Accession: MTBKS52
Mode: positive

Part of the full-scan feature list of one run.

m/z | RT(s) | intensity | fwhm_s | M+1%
290.606 | 813 | 5.8e1 | 8 | -
509.283 | 813 | 4.3e1 | 9 | -
143.963 | 813 | 4.0e1 | 7 | -
506.257 | 813 | 9.3e1 | 11 | -
541.186 | 813 | 8.8e1 | 13 | -
529.381 | 813 | 7.7e1 | 7 | 34
491.280 | 813 | 5.3e1 | 3 | -
888.524 | 813 | 3.2e1 | 7 | -
467.266 | 813 | 2.5e1 | 9 | -
988.516 | 814 | 3.6e1 | 13 | -
633.416 | 814 | 3.1e1 | 6 | -
449.260 | 814 | 2.6e1 | 6 | -
600.411 | 814 | 2.2e1 | 4 | -
270.094 | 815 | 9.4e1 | 19 | 30
917.507 | 815 | 6.6e1 | 20 | -
1021.461 | 815 | 5.6e1 | 17 | -
457.226 | 815 | 5.0e1 | 11 | -
435.245 | 815 | 2.7e1 | 3 | -
537.182 | 815 | 4.6e1 | 9 | -
484.269 | 815 | 3.8e1 | 4 | -
418.247 | 815 | 2.4e1 | 2 | -
313.266 | 816 | 4.7e1 | 8 | -
839.502 | 816 | 4.3e1 | 6 | -
711.203 | 816 | 4.2e1 | 6 | -
639.123 | 816 | 3.1e1 | 8 | -
339.282 | 816 | 2.3e1 | 4 | -
158.961 | 816 | 2.2e1 | 5 | -
578.192 | 817 | 4.9e1 | 9 | -
291.109 | 817 | 2.2e1 | 6 | -
473.260 | 817 | 4.3e1 | 9 | -
538.195 | 817 | 2.5e1 | 8 | -
987.513 | 818 | 6.8e1 | 14 | -
511.224 | 818 | 4.7e1 | 9 | -
580.203 | 818 | 2.3e1 | 4 | -
512.218 | 818 | 2.2e1 | 5 | -
540.187 | 819 | 7.4e1 | 13 | -
290.609 | 819 | 6.5e1 | 13 | -
435.255 | 819 | 2.8e1 | 5 | -
840.499 | 819 | 2.5e1 | 11 | -
542.190 | 819 | 2.5e1 | 10 | -
467.260 | 819 | 2.2e1 | 5 | -
338.274 | 819 | 3.6e1 | 5 | -
512.229 | 819 | 2.3e1 | 6 | -
466.259 | 820 | 7.9e1 | 5 | -
600.415 | 820 | 2.1e1 | 2 | -
578.185 | 821 | 3.0e1 | 3 | -
277.217 | 822 | 4.8e1 | 5 | -
223.988 | 822 | 2.1e1 | 5 | -
333.137 | 823 | 2.5e1 | 4 | -
639.135 | 823 | 2.4e1 | 9 | -
182.963 | 823 | 2.4e1 | 4 | -
839.497 | 823 | 4.5e1 | 15 | -
101.071 | 823 | 2.1e1 | 13 | -
376.318 | 824 | 7.4e1 | 5 | -
491.170 | 824 | 3.8e1 | 15 | -
319.301 | 824 | 3.4e1 | 5 | -
608.247 | 824 | 2.1e1 | 4 | -
457.226 | 825 | 5.7e1 | 14 | -
482.325 | 825 | 2.6e1 | 3 | -
742.473 | 825 | 2.5e1 | 4 | -
747.429 | 826 | 5.6e1 | 8 | 67
563.386 | 826 | 3.7e1 | 4 | 36
546.375 | 826 | 3.4e1 | 7 | -
840.524 | 826 | 2.5e1 | 5 | -
781.364 | 826 | 2.2e1 | 6 | -
545.384 | 826 | 6.1e1 | 7 | -
115.965 | 827 | 3.2e1 | 24 | -
563.393 | 828 | 3.4e1 | 4 | -
182.967 | 828 | 2.3e1 | 5 | -
691.385 | 828 | 2.2e1 | 7 | -
418.240 | 829 | 3.4e1 | 8 | -
280.264 | 829 | 3.7e1 | 5 | -
895.423 | 830 | 2.6e1 | 6 | -
435.255 | 830 | 2.4e1 | 5 | -
457.233 | 832 | 4.6e1 | 10 | -
145.959 | 832 | 2.5e1 | 3 | -
184.986 | 836 | 6.5e1 | 37 | -
140.996 | 836 | 4.6e1 | 9 | -
243.885 | 837 | 5.0e1 | 19 | -
143.961 | 839 | 6.0e1 | 15 | -
616.406 | 839 | 3.6e1 | 5 | -
634.422 | 839 | 3.2e1 | 5 | -
840.500 | 839 | 2.5e1 | 13 | -
599.405 | 839 | 8.3e1 | 6 | -
600.409 | 839 | 7.3e1 | 3 | 35
617.414 | 839 | 6.1e1 | 6 | 54
142.991 | 839 | 2.1e1 | 6 | -
633.410 | 840 | 7.1e1 | 5 | -
550.376 | 840 | 2.9e1 | 3 | -
895.428 | 840 | 2.8e1 | 8 | -
839.491 | 840 | 4.5e1 | 9 | -
615.404 | 840 | 4.1e1 | 5 | -
140.995 | 841 | 5.2e1 | 7 | -
165.990 | 841 | 2.0e1 | 9 | -
184.986 | 842 | 6.5e1 | 8 | -
145.955 | 842 | 2.8e1 | 15 | -
355.286 | 843 | 7.9e1 | 5 | 27
417.241 | 843 | 4.8e1 | 4 | -
377.270 | 843 | 2.7e1 | 3 | -
245.227 | 844 | 5.0e1 | 6 | 27
264.242 | 844 | 3.4e1 | 3 | -
143.962 | 844 | 4.8e1 | 8 | -
101.069 | 845 | 2.1e1 | 19 | -
115.963 | 845 | 2.4e1 | 9 | -
452.386 | 847 | 4.5e1 | 4 | -
725.621 | 847 | 3.8e1 | 4 | -
725.611 | 848 | 4.4e1 | 4 | -
309.097 | 848 | 3.2e1 | 4 | -
235.167 | 848 | 3.0e1 | 3 | -
109.103 | 848 | 3.0e1 | 5 | -
182.964 | 848 | 2.9e1 | 24 | -
611.373 | 848 | 2.8e1 | 4 | -
435.072 | 848 | 2.3e1 | 4 | -
333.148 | 848 | 8.0e1 | 5 | -
610.362 | 848 | 6.2e1 | 3 | -
338.154 | 848 | 5.2e1 | 3 | -
339.145 | 848 | 3.7e1 | 4 | -
123.115 | 848 | 2.6e1 | 4 | -
567.349 | 848 | 2.1e1 | 6 | -
600.415 | 849 | 9.0e1 | 4 | -
617.411 | 849 | 5.8e1 | 6 | -
195.137 | 849 | 2.7e1 | 4 | -
840.490 | 849 | 2.5e1 | 4 | -
179.140 | 849 | 2.3e1 | 5 | -
457.226 | 849 | 3.1e1 | 5 | -
1045.612 | 851 | 7.8e1 | 3 | -
1046.602 | 851 | 6.3e1 | 4 | -
1439.933 | 852 | 2.2e1 | 6 | -
738.416 | 852 | 8.4e1 | 7 | -
749.422 | 852 | 6.2e1 | 4 | -
691.403 | 852 | 6.1e1 | 6 | -
867.304 | 852 | 6.0e1 | 6 | -
505.349 | 852 | 5.1e1 | 5 | -
735.668 | 852 | 4.3e1 | 3 | -
499.322 | 852 | 3.6e1 | 6 | -
650.415 | 852 | 3.6e1 | 6 | -
253.181 | 852 | 3.4e1 | 4 | -
760.360 | 852 | 2.2e1 | 3 | -
806.386 | 853 | 9.6e1 | 8 | -
627.343 | 853 | 9.2e1 | 6 | -
814.390 | 853 | 8.4e1 | 8 | -
811.520 | 853 | 6.4e1 | 6 | -
513.396 | 853 | 6.3e1 | 5 | -
731.464 | 853 | 5.4e1 | 5 | 46
869.310 | 853 | 4.7e1 | 8 | -
1094.151 | 853 | 3.4e1 | 3 | -
759.541 | 853 | 3.0e1 | 5 | -
383.190 | 853 | 2.8e1 | 7 | -
808.390 | 853 | 2.4e1 | 3 | -
179.145 | 853 | 2.0e1 | 5 | -
1445.922 | 853 | 8.7e1 | 6 | -
725.401 | 853 | 4.8e1 | 5 | -
465.321 | 853 | 4.4e1 | 5 | -
701.375 | 853 | 3.9e1 | 4 | -
1097.633 | 853 | 2.7e1 | 3 | -
1577.753 | 853 | 2.2e1 | 4 | 122
706.387 | 853 | 2.1e1 | 3 | -
765.384 | 854 | 6.1e1 | 8 | -
868.309 | 854 | 4.3e1 | 2 | -
425.284 | 854 | 3.8e1 | 4 | -
750.419 | 854 | 3.2e1 | 7 | -
692.404 | 854 | 3.1e1 | 4 | -
651.410 | 854 | 2.6e1 | 7 | -
1449.878 | 854 | 2.5e1 | 6 | 168
807.388 | 855 | 4.9e1 | 7 | -
272.196 | 855 | 3.5e1 | 7 | -
849.305 | 855 | 3.0e1 | 6 | -
649.401 | 855 | 5.2e1 | 5 | -
487.340 | 855 | 4.2e1 | 5 | -
798.529 | 855 | 3.4e1 | 5 | 71
337.148 | 855 | 2.7e1 | 3 | -
871.294 | 855 | 2.2e1 | 3 | -
513.390 | 856 | 5.9e1 | 8 | -
738.925 | 856 | 5.3e1 | 7 | -
386.189 | 856 | 5.3e1 | 9 | 35
141.984 | 856 | 4.4e1 | 16 | -
254.085 | 856 | 3.3e1 | 4 | -
397.373 | 856 | 2.8e1 | 2 | -
1438.965 | 856 | 2.8e1 | 3 | -
840.491 | 856 | 2.5e1 | 7 | -
1451.362 | 856 | 2.5e1 | 3 | -
801.417 | 856 | 2.3e1 | 5 | -
255.084 | 856 | 2.2e1 | 5 | -
561.329 | 856 | 5.2e1 | 3 | -
269.174 | 856 | 4.8e1 | 4 | -
1477.845 | 856 | 4.5e1 | 7 | -
253.177 | 856 | 3.8e1 | 6 | -
338.281 | 856 | 3.3e1 | 6 | -
1145.709 | 856 | 3.0e1 | 7 | -
355.279 | 857 | 6.4e1 | 6 | -
184.987 | 857 | 5.6e1 | 4 | -
245.226 | 857 | 3.6e1 | 5 | -
867.317 | 857 | 3.4e1 | 3 | -
1480.834 | 857 | 3.2e1 | 6 | -
567.373 | 857 | 2.2e1 | 3 | -
383.251 | 857 | 7.9e1 | 5 | -
582.395 | 857 | 7.5e1 | 4 | -
355.284 | 857 | 6.5e1 | 6 | -
585.426 | 857 | 5.6e1 | 3 | -
269.180 | 857 | 4.4e1 | 5 | -
365.243 | 857 | 4.1e1 | 3 | -
317.210 | 858 | 6.1e1 | 4 | -
655.394 | 858 | 4.7e1 | 5 | -
167.106 | 858 | 4.6e1 | 4 | -
181.122 | 858 | 4.1e1 | 3 | -
639.401 | 858 | 3.3e1 | 4 | -
343.231 | 858 | 2.8e1 | 4 | -
597.394 | 858 | 6.0e1 | 4 | -
598.393 | 858 | 5.7e1 | 3 | -
640.410 | 858 | 3.1e1 | 3 | -
674.401 | 859 | 3.1e1 | 3 | -
186.982 | 859 | 3.0e1 | 7 | -
381.239 | 859 | 2.2e1 | 5 | -
115.964 | 861 | 2.7e1 | 8 | -
141.981 | 862 | 4.0e1 | 6 | -
457.231 | 862 | 2.1e1 | 8 | -
112.517 | 862 | 3.4e1 | 14 | -
184.985 | 863 | 5.9e1 | 7 | -
417.246 | 863 | 3.1e1 | 4 | -
448.248 | 863 | 9.6e1 | 5 | -
542.191 | 863 | 2.5e1 | 5 | -
466.419 | 864 | 2.2e1 | 5 | -
243.886 | 864 | 3.9e1 | 12 | -
633.403 | 864 | 3.0e1 | 5 | -
613.211 | 865 | 2.5e1 | 5 | -
182.966 | 865 | 3.8e1 | 9 | -
184.984 | 866 | 5.8e1 | 5 | -
633.414 | 866 | 3.2e1 | 6 | 38
223.986 | 866 | 2.1e1 | 5 | -
600.421 | 866 | 3.3e1 | 6 | -
966.521 | 867 | 2.5e1 | 7 | -
243.881 | 867 | 4.1e1 | 7 | -
527.233 | 867 | 2.9e1 | 8 | -
186.977 | 867 | 2.9e1 | 6 | -
467.262 | 868 | 3.3e1 | 4 | -
685.138 | 868 | 2.3e1 | 4 | -
613.226 | 868 | 2.2e1 | 3 | -
987.519 | 868 | 4.2e1 | 5 | -
639.123 | 868 | 3.6e1 | 5 | -
542.184 | 868 | 3.1e1 | 8 | -
352.320 | 869 | 7.3e1 | 5 | 29
374.306 | 869 | 3.3e1 | 4 | -
511.222 | 869 | 2.5e1 | 14 | 48
367.188 | 869 | 4.6e1 | 5 | -
369.178 | 869 | 2.8e1 | 4 | -
290.609 | 870 | 4.3e1 | 9 | 29
731.426 | 870 | 2.1e1 | 7 | -
284.908 | 870 | 2.1e1 | 5 | -
537.192 | 871 | 3.1e1 | 3 | 45
966.537 | 871 | 2.9e1 | 20 | -
607.177 | 871 | 2.1e1 | 12 | -
271.092 | 871 | 6.1e1 | 17 | -
449.259 | 871 | 4.8e1 | 6 | -
680.479 | 871 | 3.2e1 | 4 | -
947.519 | 871 | 2.2e1 | 5 | -
184.989 | 872 | 5.2e1 | 4 | -
839.492 | 872 | 2.2e1 | 7 | -
291.601 | 872 | 2.1e1 | 9 | -
502.220 | 872 | 2.1e1 | 11 | -
578.196 | 872 | 2.4e1 | 6 | -
566.560 | 872 | 2.3e1 | 6 | -
763.452 | 873 | 5.2e1 | 7 | 45
141.958 | 873 | 2.4e1 | 7 | -
638.439 | 873 | 2.1e1 | 5 | -
483.267 | 873 | 6.5e1 | 22 | -
540.190 | 874 | 6.3e1 | 19 | -
143.961 | 875 | 6.3e1 | 23 | -
639.114 | 875 | 3.7e1 | 11 | -
182.959 | 875 | 3.3e1 | 6 | -
512.226 | 875 | 2.3e1 | 9 | 52
965.530 | 876 | 5.8e1 | 22 | -
542.189 | 876 | 3.9e1 | 4 | -
270.597 | 876 | 3.5e1 | 10 | -
186.981 | 876 | 3.0e1 | 11 | -
988.530 | 876 | 2.6e1 | 3 | -
312.260 | 876 | 5.3e1 | 17 | -
987.511 | 876 | 4.1e1 | 13 | -
1021.456 | 876 | 3.8e1 | 18 | -
482.467 | 876 | 2.4e1 | 4 | -
536.186 | 876 | 2.3e1 | 6 | -
580.587 | 876 | 2.2e1 | 4 | -
321.191 | 878 | 2.9e1 | 3 | -
337.278 | 878 | 2.8e1 | 7 | -
537.183 | 878 | 2.6e1 | 7 | -
578.200 | 878 | 2.5e1 | 6 | -
143.959 | 878 | 5.1e1 | 4 | -
636.295 | 879 | 9.7e1 | 4 | -
540.192 | 879 | 6.2e1 | 16 | -
1932.874 | 879 | 3.5e1 | 2 | -
589.242 | 879 | 3.5e1 | 5 | -
367.623 | 880 | 8.1e1 | 4 | 39
588.241 | 880 | 5.3e1 | 4 | -
780.252 | 880 | 4.8e1 | 3 | -
1141.540 | 880 | 4.7e1 | 3 | 75
1296.587 | 880 | 4.7e1 | 2 | -
967.536 | 880 | 4.6e1 | 3 | -
691.439 | 880 | 3.8e1 | 4 | -
360.110 | 880 | 3.5e1 | 4 | -
1304.632 | 880 | 3.5e1 | 2 | -
782.252 | 880 | 3.1e1 | 4 | -
710.400 | 880 | 2.5e1 | 4 | -
721.373 | 880 | 8.2e1 | 4 | -
388.138 | 880 | 6.3e1 | 4 | 33
497.300 | 880 | 4.1e1 | 4 | -
101.071 | 880 | 2.8e1 | 17 | -
547.396 | 881 | 5.0e1 | 5 | -
625.319 | 881 | 4.6e1 | 4 | 36
687.134 | 881 | 2.5e1 | 5 | -
617.421 | 881 | 5.2e1 | 6 | -
354.338 | 881 | 5.2e1 | 5 | -
633.416 | 881 | 3.7e1 | 5 | -
599.407 | 881 | 3.2e1 | 5 | -
269.175 | 881 | 3.1e1 | 3 | -
433.224 | 881 | 2.9e1 | 8 | -
506.258 | 882 | 8.8e1 | 4 | -
754.499 | 882 | 3.6e1 | 4 | -
624.313 | 882 | 2.9e1 | 6 | 59
641.115 | 882 | 2.5e1 | 16 | -
639.128 | 882 | 3.8e1 | 18 | 42
304.972 | 882 | 3.1e1 | 9 | -
601.421 | 882 | 2.1e1 | 4 | -
449.261 | 883 | 8.6e1 | 12 | -
967.547 | 883 | 7.0e1 | 11 | 49
527.237 | 883 | 2.9e1 | 4 | -
688.143 | 883 | 2.1e1 | 5 | -
480.450 | 883 | 2.1e1 | 5 | -
989.525 | 884 | 5.9e1 | 12 | -
312.261 | 884 | 4.5e1 | 10 | -
1021.468 | 884 | 3.4e1 | 5 | -
270.593 | 884 | 3.0e1 | 5 | -
685.122 | 884 | 2.5e1 | 16 | -
140.996 | 884 | 4.5e1 | 39 | -
987.504 | 884 | 3.4e1 | 3 | 56
468.276 | 884 | 2.6e1 | 4 | -
433.231 | 884 | 2.1e1 | 6 | -
767.454 | 885 | 3.3e1 | 11 | -
687.139 | 885 | 3.2e1 | 6 | -
508.485 | 885 | 3.0e1 | 12 | -
531.393 | 885 | 2.8e1 | 11 | -
511.226 | 885 | 2.5e1 | 8 | -
524.505 | 885 | 2.4e1 | 6 | -
513.225 | 885 | 2.7e1 | 4 | -
504.457 | 885 | 2.2e1 | 10 | -
607.174 | 885 | 2.1e1 | 5 | -
592.578 | 885 | 2.1e1 | 6 | -
674.438 | 885 | 2.0e1 | 4 | -
743.427 | 886 | 6.9e1 | 5 | -
271.093 | 886 | 4.8e1 | 6 | -
1023.468 | 886 | 4.7e1 | 17 | -
673.425 | 886 | 4.5e1 | 10 | -
512.228 | 886 | 2.9e1 | 8 | -
524.523 | 886 | 2.2e1 | 7 | -
354.335 | 887 | 5.9e1 | 5 | -
304.976 | 887 | 3.9e1 | 6 | -
522.501 | 887 | 2.6e1 | 4 | -
537.197 | 887 | 2.5e1 | 5 | -
540.548 | 887 | 2.3e1 | 5 | -
562.530 | 887 | 2.1e1 | 20 | -
582.236 | 887 | 2.1e1 | 4 | -
599.404 | 887 | 3.0e1 | 5 | -
1025.459 | 887 | 2.9e1 | 6 | -
492.455 | 887 | 2.2e1 | 10 | -
383.179 | 887 | 2.2e1 | 3 | -
454.219 | 888 | 4.2e1 | 4 | -
969.559 | 888 | 3.9e1 | 6 | 69
455.223 | 888 | 3.3e1 | 4 | -
291.612 | 888 | 3.2e1 | 15 | -
376.319 | 888 | 3.1e1 | 4 | -
527.232 | 888 | 2.8e1 | 6 | -
869.550 | 888 | 2.5e1 | 4 | -
449.258 | 888 | 8.7e1 | 4 | 24
689.476 | 888 | 5.2e1 | 3 | -
851.531 | 888 | 3.4e1 | 4 | -
510.422 | 888 | 3.3e1 | 4 | -
186.980 | 888 | 3.0e1 | 6 | -
566.564 | 888 | 2.6e1 | 4 | -
509.275 | 888 | 2.3e1 | 5 | -
696.351 | 888 | 2.2e1 | 3 | -
518.465 | 888 | 2.2e1 | 14 | -
609.194 | 888 | 2.1e1 | 5 | -
506.256 | 889 | 7.2e1 | 10 | -
527.433 | 889 | 3.4e1 | 3 | -
965.544 | 889 | 2.7e1 | 6 | -
868.556 | 889 | 2.6e1 | 5 | -
580.217 | 889 | 2.5e1 | 7 | -
466.258 | 889 | 8.5e1 | 3 | -
542.194 | 889 | 4.7e1 | 7 | -
513.237 | 889 | 2.5e1 | 9 | -
1021.455 | 889 | 2.3e1 | 8 | -
304.972 | 890 | 3.9e1 | 2 | -
532.481 | 890 | 2.1e1 | 5 | -
564.541 | 891 | 2.4e1 | 7 | -
538.526 | 891 | 2.4e1 | 3 | -
990.525 | 891 | 2.3e1 | 6 | -
632.618 | 891 | 2.3e1 | 8 | -
568.584 | 891 | 2.3e1 | 7 | -
1025.476 | 891 | 3.9e1 | 4 | -
617.429 | 891 | 3.3e1 | 8 | -
239.238 | 891 | 2.7e1 | 16 | -
352.180 | 891 | 2.3e1 | 3 | -
